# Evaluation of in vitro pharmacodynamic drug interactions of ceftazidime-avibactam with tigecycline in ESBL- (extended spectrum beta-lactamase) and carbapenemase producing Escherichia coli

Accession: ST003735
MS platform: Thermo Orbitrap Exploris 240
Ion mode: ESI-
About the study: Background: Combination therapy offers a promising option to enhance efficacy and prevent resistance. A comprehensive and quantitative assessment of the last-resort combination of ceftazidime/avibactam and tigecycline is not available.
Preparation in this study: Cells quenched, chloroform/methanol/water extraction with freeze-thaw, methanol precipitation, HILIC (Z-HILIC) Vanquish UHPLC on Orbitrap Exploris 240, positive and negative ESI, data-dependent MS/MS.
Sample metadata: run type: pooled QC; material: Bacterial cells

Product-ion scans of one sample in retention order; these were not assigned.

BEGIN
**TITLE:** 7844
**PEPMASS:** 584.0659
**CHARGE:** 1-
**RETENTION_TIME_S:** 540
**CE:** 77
Mass	Intensity
92.0476	89
94.9813	5
113.9041	4
141.0170	86
141.8532	5
174.0508	100
176.1372	4
401.0295	5
END

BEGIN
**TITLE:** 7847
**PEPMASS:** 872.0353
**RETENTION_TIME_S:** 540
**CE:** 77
Mass	Intensity
92.0780	14
122.0240	13
141.0172	100
174.0927	13
223.0196	20
290.9611	13
520.3683	16
590.0198	18
773.1052	16
END

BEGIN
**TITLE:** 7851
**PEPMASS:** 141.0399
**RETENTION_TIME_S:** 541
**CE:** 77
Mass	Intensity
59.0140	100
END

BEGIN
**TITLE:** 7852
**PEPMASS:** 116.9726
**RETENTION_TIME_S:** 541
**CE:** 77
Mass	Intensity
59.0139	100
99.9260	44
116.9727	24
END

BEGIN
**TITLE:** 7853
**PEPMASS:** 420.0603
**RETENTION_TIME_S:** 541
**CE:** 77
Mass	Intensity
59.0140	50
65.0358	4
92.0477	100
141.0171	32
174.0509	65
217.0449	4
251.8668	4
388.8036	4
END

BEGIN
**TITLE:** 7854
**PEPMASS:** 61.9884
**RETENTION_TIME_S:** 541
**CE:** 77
Mass	Intensity
45.9936	9
61.9885	100
END

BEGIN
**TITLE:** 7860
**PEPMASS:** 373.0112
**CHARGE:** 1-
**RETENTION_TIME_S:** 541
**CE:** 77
Mass	Intensity
59.0139	94
127.0015	100
141.0172	77
END

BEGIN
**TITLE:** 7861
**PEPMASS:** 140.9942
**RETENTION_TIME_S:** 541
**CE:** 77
Mass	Intensity
59.0140	100
END

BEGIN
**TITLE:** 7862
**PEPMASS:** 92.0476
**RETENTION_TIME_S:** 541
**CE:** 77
Mass	Intensity
45.7077	2
79.1660	2
79.8232	2
84.3308	2
92.0477	100
END

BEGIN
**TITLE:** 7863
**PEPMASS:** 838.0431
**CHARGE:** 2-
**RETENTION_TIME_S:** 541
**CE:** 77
Mass	Intensity
185.1015	91
195.3894	88
239.1075	82
317.7396	94
800.6256	100
1062.3046	92
1114.6179	98
END

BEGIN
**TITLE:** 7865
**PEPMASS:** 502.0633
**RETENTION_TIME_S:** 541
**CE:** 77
Mass	Intensity
59.0139	53
92.0478	100
141.0173	53
174.0508	70
END

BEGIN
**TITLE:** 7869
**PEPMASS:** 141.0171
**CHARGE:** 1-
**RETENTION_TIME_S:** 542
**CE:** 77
Mass	Intensity
59.0139	100
END

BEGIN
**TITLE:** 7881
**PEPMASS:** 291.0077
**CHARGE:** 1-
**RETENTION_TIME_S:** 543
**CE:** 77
Mass	Intensity
59.0139	100
127.0015	64
141.0172	29
END

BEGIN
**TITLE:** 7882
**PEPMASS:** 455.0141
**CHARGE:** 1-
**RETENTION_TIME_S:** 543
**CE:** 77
Mass	Intensity
59.0140	100
127.0016	82
141.0172	83
209.0052	4
END

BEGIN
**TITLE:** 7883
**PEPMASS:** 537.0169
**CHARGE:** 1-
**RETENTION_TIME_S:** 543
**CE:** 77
Mass	Intensity
59.0139	67
127.0015	78
141.0172	100
209.0047	6
223.0200	5
END

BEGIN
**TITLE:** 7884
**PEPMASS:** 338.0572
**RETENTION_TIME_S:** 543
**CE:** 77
Mass	Intensity
59.0139	47
92.0475	100
169.9236	9
174.0510	27
END

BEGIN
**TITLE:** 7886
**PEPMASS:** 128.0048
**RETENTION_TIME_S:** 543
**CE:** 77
Mass	Intensity
44.9983	100
45.9936	26
46.0017	58
59.0139	24
60.0173	60
END

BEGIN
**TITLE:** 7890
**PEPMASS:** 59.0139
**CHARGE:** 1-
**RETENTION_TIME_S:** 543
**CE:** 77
Mass	Intensity
50.4811	29
59.0139	100
END

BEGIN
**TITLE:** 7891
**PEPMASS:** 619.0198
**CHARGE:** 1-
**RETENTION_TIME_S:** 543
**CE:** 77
Mass	Intensity
127.0015	65
141.0172	100
209.0052	5
223.0200	6
END

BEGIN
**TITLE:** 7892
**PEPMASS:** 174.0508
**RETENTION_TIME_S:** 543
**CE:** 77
Mass	Intensity
59.0140	10
92.0477	100
END

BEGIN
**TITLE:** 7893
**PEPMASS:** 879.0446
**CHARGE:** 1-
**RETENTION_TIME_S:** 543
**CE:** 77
Mass	Intensity
141.0172	100
223.0205	14
305.0234	16
END

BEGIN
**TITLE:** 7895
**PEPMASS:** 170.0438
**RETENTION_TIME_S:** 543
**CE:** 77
Mass	Intensity
50.7132	8
58.5848	8
59.8000	9
61.0828	8
62.0933	9
70.2709	9
88.0405	100
120.2673	9
END

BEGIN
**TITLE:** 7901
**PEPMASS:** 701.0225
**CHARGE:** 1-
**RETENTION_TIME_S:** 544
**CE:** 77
Mass	Intensity
127.0015	51
141.0172	100
209.0055	7
223.0202	10
291.0077	4
305.0232	5
END

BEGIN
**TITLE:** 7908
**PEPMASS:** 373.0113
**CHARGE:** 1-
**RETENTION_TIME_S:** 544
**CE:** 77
Mass	Intensity
59.0140	100
127.0015	76
141.0172	57
END

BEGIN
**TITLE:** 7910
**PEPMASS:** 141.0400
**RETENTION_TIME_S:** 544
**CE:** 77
Mass	Intensity
59.0140	100
END

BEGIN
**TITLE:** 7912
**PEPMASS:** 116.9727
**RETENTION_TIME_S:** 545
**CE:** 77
Mass	Intensity
46.0738	27
59.0141	100
99.9264	45
END

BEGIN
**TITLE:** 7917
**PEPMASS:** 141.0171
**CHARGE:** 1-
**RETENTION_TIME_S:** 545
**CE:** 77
Mass	Intensity
59.0140	100
END

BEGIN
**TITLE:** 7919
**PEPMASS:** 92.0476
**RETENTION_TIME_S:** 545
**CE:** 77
Mass	Intensity
48.3854	3
60.3508	3
70.9496	3
71.4744	3
92.0477	100
END

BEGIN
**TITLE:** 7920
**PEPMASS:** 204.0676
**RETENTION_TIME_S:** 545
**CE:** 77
Mass	Intensity
76.0316	68
122.0646	100
END

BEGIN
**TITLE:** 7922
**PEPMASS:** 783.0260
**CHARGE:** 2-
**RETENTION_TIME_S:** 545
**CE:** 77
Mass	Intensity
188.4485	25
209.0055	39
223.0202	100
291.0091	57
305.0234	49
366.7113	23
387.0244	24
1410.1276	26
1475.1740	23
END

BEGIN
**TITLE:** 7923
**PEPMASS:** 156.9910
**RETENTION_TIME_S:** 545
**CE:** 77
Mass	Intensity
59.0140	100
79.4281	6
112.9226	66
END

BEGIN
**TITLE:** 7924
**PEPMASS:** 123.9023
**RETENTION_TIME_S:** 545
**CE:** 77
Mass	Intensity
41.9986	3
85.8714	2
93.0759	3
94.0301	3
123.9024	100
END

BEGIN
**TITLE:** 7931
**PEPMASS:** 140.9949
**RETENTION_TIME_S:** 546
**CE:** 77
Mass	Intensity
59.0139	100
END

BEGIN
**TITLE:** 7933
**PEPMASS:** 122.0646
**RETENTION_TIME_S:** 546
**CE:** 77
Mass	Intensity
76.0316	100
122.0646	20
END

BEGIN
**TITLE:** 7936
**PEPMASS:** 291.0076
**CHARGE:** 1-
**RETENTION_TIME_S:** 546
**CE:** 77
Mass	Intensity
59.0139	100
127.0015	49
141.0172	23
END

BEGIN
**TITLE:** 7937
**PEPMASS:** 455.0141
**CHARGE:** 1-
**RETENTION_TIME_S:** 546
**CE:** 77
Mass	Intensity
59.0139	95
127.0015	94
141.0172	100
209.0050	5
END

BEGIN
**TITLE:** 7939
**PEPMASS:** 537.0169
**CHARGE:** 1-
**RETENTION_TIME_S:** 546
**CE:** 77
Mass	Intensity
59.0139	67
127.0015	82
141.0171	100
209.0047	5
223.0199	5
END

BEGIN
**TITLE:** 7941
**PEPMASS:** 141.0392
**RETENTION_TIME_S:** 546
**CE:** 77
Mass	Intensity
59.0140	100
END

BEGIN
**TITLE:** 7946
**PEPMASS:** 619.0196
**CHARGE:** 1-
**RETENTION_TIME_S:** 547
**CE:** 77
Mass	Intensity
127.0014	69
141.0171	100
209.0055	7
223.0207	8
END

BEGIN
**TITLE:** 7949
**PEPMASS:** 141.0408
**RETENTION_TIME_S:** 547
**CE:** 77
Mass	Intensity
59.0140	100
END

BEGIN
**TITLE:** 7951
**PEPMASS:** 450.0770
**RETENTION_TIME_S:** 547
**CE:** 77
Mass	Intensity
59.0139	12
59.0610	4
76.0318	11
122.0646	100
141.0177	7
144.0388	4
204.0680	37
264.2202	4
277.9407	3
END

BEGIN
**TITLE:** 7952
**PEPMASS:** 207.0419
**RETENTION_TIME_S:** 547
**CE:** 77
Mass	Intensity
61.9885	100
76.0317	6
122.0647	9
END

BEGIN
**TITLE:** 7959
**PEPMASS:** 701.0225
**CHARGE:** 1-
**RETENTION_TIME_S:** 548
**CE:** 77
Mass	Intensity
127.0015	54
141.0172	100
209.0045	9
223.0211	10
291.0074	7
305.0248	4
END

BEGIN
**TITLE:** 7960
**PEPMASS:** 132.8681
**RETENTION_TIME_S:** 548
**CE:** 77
Mass	Intensity
46.3990	2
48.0806	2
78.8414	2
79.5864	2
115.8912	2
125.0829	2
132.8682	100
END

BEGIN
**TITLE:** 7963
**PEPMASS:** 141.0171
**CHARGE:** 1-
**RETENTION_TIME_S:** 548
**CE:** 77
Mass	Intensity
59.0140	100
END

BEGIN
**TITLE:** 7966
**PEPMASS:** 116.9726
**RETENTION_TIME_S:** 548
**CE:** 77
Mass	Intensity
59.0141	100
99.9261	39
END

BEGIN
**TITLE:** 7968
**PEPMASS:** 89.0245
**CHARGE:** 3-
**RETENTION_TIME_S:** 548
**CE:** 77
Mass	Intensity
56.9662	5
77.5517	6
89.0246	100
149.5346	6
157.4442	6
END

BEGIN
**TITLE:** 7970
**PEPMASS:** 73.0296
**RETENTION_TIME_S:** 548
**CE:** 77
Mass	Intensity
44.7277	9
73.0296	100
END

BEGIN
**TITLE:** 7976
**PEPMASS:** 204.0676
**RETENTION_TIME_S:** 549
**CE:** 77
Mass	Intensity
76.0316	73
122.0646	100
END

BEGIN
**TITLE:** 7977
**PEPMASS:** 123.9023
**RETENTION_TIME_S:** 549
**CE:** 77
Mass	Intensity
43.2261	1
43.9209	2
45.4224	2
67.5911	1
123.9023	100
END

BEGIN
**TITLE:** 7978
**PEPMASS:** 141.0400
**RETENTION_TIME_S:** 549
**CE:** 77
Mass	Intensity
59.0140	100
END

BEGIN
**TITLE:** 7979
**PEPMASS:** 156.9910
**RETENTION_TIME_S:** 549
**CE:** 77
Mass	Intensity
42.6583	5
59.0139	100
68.1249	6
73.2262	6
112.9228	49
END

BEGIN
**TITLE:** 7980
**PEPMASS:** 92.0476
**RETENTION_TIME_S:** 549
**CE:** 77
Mass	Intensity
70.5526	4
84.8047	4
92.0477	100
END

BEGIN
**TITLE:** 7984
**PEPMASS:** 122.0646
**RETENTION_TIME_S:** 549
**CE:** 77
Mass	Intensity
76.0316	100
122.0647	27
END

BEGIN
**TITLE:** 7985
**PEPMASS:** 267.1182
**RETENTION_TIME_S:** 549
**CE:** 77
Mass	Intensity
59.9447	3
76.0315	51
90.3652	3
102.6911	4
122.0646	100
162.4769	4
END

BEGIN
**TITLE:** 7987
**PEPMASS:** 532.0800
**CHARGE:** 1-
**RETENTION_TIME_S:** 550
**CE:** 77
Mass	Intensity
59.0140	12
76.0317	13
122.0647	100
141.0175	13
204.0678	49
235.7728	4
358.8420	4
454.2426	4
END

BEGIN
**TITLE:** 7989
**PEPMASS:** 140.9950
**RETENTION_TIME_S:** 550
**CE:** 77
Mass	Intensity
59.0140	100
END

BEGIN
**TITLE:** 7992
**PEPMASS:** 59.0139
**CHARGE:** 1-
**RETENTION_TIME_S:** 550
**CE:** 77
Mass	Intensity
45.6579	32
59.0141	100
END

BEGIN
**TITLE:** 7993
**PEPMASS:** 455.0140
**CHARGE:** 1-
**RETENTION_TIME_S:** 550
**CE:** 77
Mass	Intensity
59.0139	100
127.0016	81
141.0171	89
209.0043	4
END

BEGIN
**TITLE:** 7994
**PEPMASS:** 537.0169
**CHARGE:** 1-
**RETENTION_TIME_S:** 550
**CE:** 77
Mass	Intensity
59.0140	64
127.0015	70
141.0172	100
223.0209	3
END
